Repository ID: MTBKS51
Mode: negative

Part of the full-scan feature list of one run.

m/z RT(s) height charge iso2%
130.889 1078 2.1e1 - -
599.607 1078 1.4e1 - -
568.707 1078 5.6e1 - -
435.716 1078 4.7e1 - -
303.857 1078 3.6e1 - -
377.800 1078 3.5e1 - -
163.843 1078 2.3e1 - -
118.942 1078 1.9e1 - -
117.937 1079 2.8e1 - -
188.936 1079 2.7e1 - -
792.551 1079 2.3e1 - -
175.876 1079 1.4e1 - -
142.943 1079 1.2e1 - -
379.780 1079 5.5e1 - -
496.713 1079 4.6e1 - -
640.647 1079 3.8e1 - -
261.872 1079 3.2e1 - -
769.595 1079 2.8e1 - -
186.878 1079 2.4e1 - -
725.608 1079 1.5e1 - -
703.628 1080 4.7e1 - -
497.706 1080 2.1e1 - -
364.798 1080 5.8e1 - -
726.590 1080 3.9e1 - -
101.945 1080 2.3e1 - -
290.803 1081 4.6e1 - -
699.624 1081 3.7e1 - -
718.616 1081 3.4e1 - -
162.931 1081 2.4e1 - -
216.875 1081 1.7e1 - -
134.988 1081 1.4e1 - -
554.713 1081 5.1e1 - -
638.639 1081 4.8e1 - -
687.640 1081 4.5e1 - -
755.574 1081 3.8e1 - -
326.832 1081 2.7e1 - -
130.893 1081 2.7e1 - -
191.934 1081 1.8e1 - -
183.014 1081 1.7e1 - -
763.589 1081 1.4e1 - -
683.630 1082 4.1e1 - -
363.798 1082 3.3e1 - -
171.878 1082 2.6e1 - -
659.643 1082 1.7e1 - -
162.985 1082 1.0e1 - -
534.713 1082 2.7e1 - -
481.725 1082 2.2e1 - -
391.791 1082 2.2e1 - -
715.634 1082 1.3e1 - -
761.659 1083 1.7e1 - -
129.938 1083 1.1e1 - -
669.637 1083 3.2e1 - -
100.953 1083 2.0e1 - -
261.870 1084 2.0e1 - -
756.573 1084 1.9e1 - -
456.744 1084 1.6e1 - -
333.784 1084 1.1e1 - -
245.810 1084 1.0e1 - -
523.709 1084 2.8e1 - -
843.523 1084 1.4e1 - -
460.732 1084 1.3e1 - -
468.741 1084 1.1e1 - -
527.694 1085 1.9e1 - -
610.656 1085 1.5e1 - -
103.949 1085 9.3e0 - -
480.716 1086 4.0e1 - -
658.630 1086 3.3e1 - -
582.700 1086 3.2e1 - -
261.861 1086 1.7e1 - -
451.707 1086 1.7e1 - -
558.691 1086 1.3e1 - -
420.790 1086 3.6e1 - -
521.718 1086 2.2e1 - -
541.701 1087 5.2e1 - -
554.704 1087 3.1e1 - -
654.632 1087 3.0e1 - -
332.803 1087 2.0e1 - -
492.730 1087 1.6e1 - -
145.876 1087 1.2e1 - -
190.874 1087 2.7e1 - -
101.940 1087 1.9e1 - -
171.873 1087 1.8e1 - -
481.731 1087 1.2e1 - -
469.771 1088 4.5e1 - -
455.773 1088 2.0e1 - -
408.779 1088 4.4e1 - -
150.916 1088 1.2e1 - -
419.795 1088 6.5e0 - -
531.695 1089 1.2e1 - -
621.676 1089 1.0e1 - -
178.977 1089 8.1e0 - -
537.710 1089 2.7e1 - -
685.646 1089 1.6e1 - -
278.854 1089 1.4e1 - -
162.931 1089 1.4e1 - -
728.584 1089 1.3e1 - -
152.896 1090 3.2e1 - -
219.876 1090 2.2e1 - -
186.879 1090 1.5e1 - -
353.849 1090 1.2e1 - -
